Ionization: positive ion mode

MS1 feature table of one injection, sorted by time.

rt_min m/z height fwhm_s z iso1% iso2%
14.73 270.086 5.8e1 6 - - -
14.73 542.174 5.2e1 16 - - -
14.73 186.975 3.7e1 6 - - -
14.73 271.089 3.3e1 5 - - -
14.73 989.447 2.3e1 6 - - -
14.73 292.602 1.5e1 7 - - -
14.74 592.545 2.1e1 4 1 49 -
14.74 538.179 1.9e1 8 - - -
14.75 449.246 7.7e1 6 1 34 -
14.75 554.517 1.9e1 7 - - -
14.75 602.519 1.6e1 4 - - -
14.76 543.173 6.4e1 13 - - -
14.76 145.959 2.9e1 5 - - -
14.76 494.438 2.7e1 5 - - -
14.76 580.176 2.6e1 3 - - -
14.76 140.962 1.9e1 4 - - -
14.76 529.210 1.8e1 5 - - -
14.76 165.990 1.8e1 6 - - -
14.76 726.418 5.3e1 5 - - -
14.76 144.991 1.8e1 3 - - -
14.77 141.000 4.6e1 9 - - -
14.77 243.880 4.6e1 18 - - -
14.77 673.386 3.5e1 5 - - -
14.77 590.510 1.9e1 3 - - -
14.78 304.964 3.8e1 10 - - -
14.78 223.986 2.8e1 16 - - -
14.78 291.607 2.4e1 17 - - -
14.79 143.962 6.4e1 21 - - -
14.79 354.329 3.0e1 5 - - -
14.79 989.470 2.3e1 5 - - -
14.79 648.601 1.8e1 4 - - -
14.80 376.301 2.7e1 3 - - -
14.80 522.466 2.6e1 4 - - -
14.80 690.439 2.3e1 4 - - -
14.80 100.015 2.2e1 10 - - -
14.80 300.958 2.2e1 5 - - -
14.80 528.400 2.1e1 4 - - -
14.80 616.359 1.8e1 5 - - -
14.81 874.464 7.9e1 4 - - -
14.81 527.409 4.4e1 4 - - -
14.81 524.482 2.3e1 7 - - -
14.81 536.476 2.2e1 4 - - -
14.81 696.324 1.9e1 5 - - -
14.82 449.239 7.5e1 5 - - -
14.82 509.389 6.6e1 3 - - -
14.82 454.205 5.9e1 5 2 69 -
14.82 455.203 3.4e1 3 - - -
14.82 544.449 1.7e1 4 - - -
14.82 552.497 1.6e1 5 - - -
14.82 1025.410 2.1e1 7 - - -
14.82 470.445 2.0e1 4 - - -
14.83 687.093 2.6e1 5 - - -
14.83 594.558 2.3e1 13 1 52 -
14.83 618.564 1.9e1 6 - - -
14.83 624.583 1.5e1 4 - - -
14.84 141.990 5.8e1 3 - - -
14.84 506.236 2.1e1 4 - - -
14.85 186.982 3.3e1 4 - - -
14.85 468.257 2.8e1 7 - - -
14.85 540.166 2.6e1 5 - - -
14.85 660.583 2.0e1 6 - - -
14.85 715.142 2.0e1 7 - - -
14.85 616.539 1.8e1 6 - - -
14.86 449.248 6.9e1 5 - - -
14.86 991.456 2.5e1 7 - - -
14.86 544.181 2.2e1 7 - - -
14.86 313.890 2.1e1 2 - - -
14.86 604.534 2.0e1 3 - - -
14.87 494.449 3.3e1 4 - - -
14.87 480.423 2.5e1 6 - - -
14.87 450.243 2.1e1 4 - - -
14.87 468.430 1.9e1 4 - - -
14.87 575.498 1.6e1 4 - - -
14.87 617.374 5.6e1 9 - - -
14.87 241.879 2.5e1 3 - - -
14.87 609.169 1.7e1 7 - - -
14.87 448.237 1.7e1 9 - - -
14.87 630.554 1.5e1 4 - - -
14.88 508.240 7.1e1 9 - - -
14.88 239.232 2.3e1 15 - - -
14.88 315.265 1.5e1 3 - - -
14.89 600.380 7.5e1 6 - - -
14.89 186.978 4.6e1 7 - - -
14.89 633.373 3.0e1 6 - - -
14.89 682.102 2.4e1 4 - - -
14.89 647.385 1.7e1 7 - - -
14.90 599.370 6.4e1 5 - - -
14.90 486.264 2.5e1 5 - - -
14.90 484.464 2.0e1 7 - - -
14.90 156.996 1.6e1 5 - - -
14.90 642.419 1.5e1 4 - - -
14.91 182.962 5.2e1 13 - - -
14.91 590.532 2.4e1 4 - - -
14.92 284.906 3.1e1 5 - - -
14.92 582.195 2.8e1 4 - - -
14.92 686.447 2.2e1 4 - - -
14.92 560.486 2.0e1 4 - - -
14.92 644.556 1.5e1 6 - - -
14.92 483.461 1.5e1 5 - - -
14.93 142.992 3.3e1 8 - - -
14.93 243.879 6.2e1 9 - - -
14.93 145.954 3.5e1 4 - - -
14.93 580.181 3.4e1 6 - - -
14.93 506.450 3.2e1 4 - - -
14.93 899.481 2.3e1 4 - - -
14.93 300.967 2.1e1 6 - - -
14.94 182.967 5.7e1 5 - - -
14.94 145.960 3.7e1 5 - - -
14.94 608.583 3.3e1 3 - - -
14.94 552.512 3.2e1 5 - - -
14.94 618.558 2.7e1 9 - - -
14.94 526.492 2.0e1 3 - - -
14.94 544.446 2.0e1 4 - - -
14.95 110.020 4.0e1 4 - - -
14.96 505.226 6.3e1 8 - - -
14.96 465.233 4.8e1 8 - - -
14.96 594.565 2.6e1 8 - - -
14.96 532.455 2.4e1 4 - - -
14.96 497.470 1.7e1 3 - - -
14.97 550.498 3.3e1 13 - - -
14.97 596.567 2.7e1 4 - - -
14.97 114.021 2.7e1 5 - - -
14.97 395.344 2.6e1 4 - - -
14.98 543.164 4.6e1 2 - - -
14.98 617.365 4.3e1 4 - - -
14.98 536.482 3.2e1 9 - - -
14.98 313.895 2.4e1 7 - - -
14.98 311.245 1.9e1 5 - - -
14.98 449.239 5.1e1 8 - - -
14.98 616.378 3.9e1 4 - - -
14.98 824.496 3.7e1 4 - - -
14.98 580.163 2.9e1 7 - - -
14.99 467.249 5.6e1 3 - - -
14.99 340.151 5.5e1 5 - - -
14.99 281.239 5.4e1 3 - - -
14.99 520.459 3.4e1 9 - - -
14.99 532.446 3.2e1 16 - - -
14.99 660.581 2.6e1 3 - - -
14.99 146.986 1.7e1 3 - - -
15.00 340.157 5.6e1 5 - - -
15.00 714.446 3.5e1 5 - - -
15.00 499.303 3.3e1 4 - - -
15.00 636.589 2.8e1 3 - - -
15.00 138.979 2.6e1 9 - - -
15.00 244.880 1.6e1 12 - - -
15.01 282.267 5.9e1 4 - - -
15.01 539.167 4.8e1 4 - - -
15.01 223.987 4.4e1 6 - - -
15.01 524.489 3.3e1 4 - - -
15.01 620.575 3.1e1 8 - - -
15.01 731.458 2.9e1 5 - - -
15.01 538.164 2.2e1 7 - - -
15.01 457.209 2.1e1 7 - - -
15.01 453.749 2.0e1 4 - - -
15.02 336.311 7.9e1 7 - - -
15.02 101.076 5.3e1 13 - - -
15.02 145.962 4.5e1 4 - - -
15.02 522.464 3.8e1 5 - - -
15.02 606.558 3.4e1 23 - - -
15.03 245.878 3.1e1 4 - - -
15.03 619.560 1.6e1 6 - - -
15.03 539.158 4.1e1 4 - - -
15.03 548.474 3.6e1 3 1 44 -
15.03 588.504 2.6e1 3 - - -
15.03 559.345 2.5e1 5 - - -
15.03 558.472 1.7e1 6 - - -
15.04 564.519 3.6e1 4 - - -
15.04 508.463 3.6e1 13 - - -
15.04 592.552 3.3e1 8 - - -
15.04 767.385 3.1e1 3 - - -
15.04 496.457 3.1e1 7 - - -
15.04 562.495 3.1e1 7 - - -
15.04 610.585 2.8e1 9 - - -
15.04 687.080 1.8e1 2 - - -
15.04 113.525 1.6e1 3 - - -
15.05 141.988 8.3e1 10 - - -
15.05 621.230 6.4e1 4 - - -
15.05 496.219 3.7e1 4 - - -
15.05 578.527 3.3e1 4 - - -
15.05 582.551 3.1e1 7 - - -
15.05 498.474 2.7e1 6 - - -
15.05 620.220 2.5e1 4 - - -
15.05 114.021 2.4e1 11 - - -
15.05 509.254 2.0e1 3 - - -
15.05 715.138 1.8e1 4 - - -
15.05 490.418 1.5e1 7 - - -
15.06 611.431 4.2e1 8 - - -
15.06 566.528 3.2e1 3 - - -
15.06 603.356 2.7e1 5 - - -
15.06 183.961 1.7e1 4 - - -
15.07 713.429 6.9e1 3 - - -
15.07 385.180 3.8e1 6 - - -
15.07 520.453 3.8e1 5 - - -
15.07 639.115 2.1e1 6 - - -
15.08 730.465 5.5e1 8 - - -
15.08 142.995 4.1e1 9 - - -
15.08 523.481 1.5e1 3 - - -
15.08 338.325 1.5e1 7 - - -
15.09 115.970 6.7e1 36 - - -
15.09 186.980 6.4e1 11 - - -
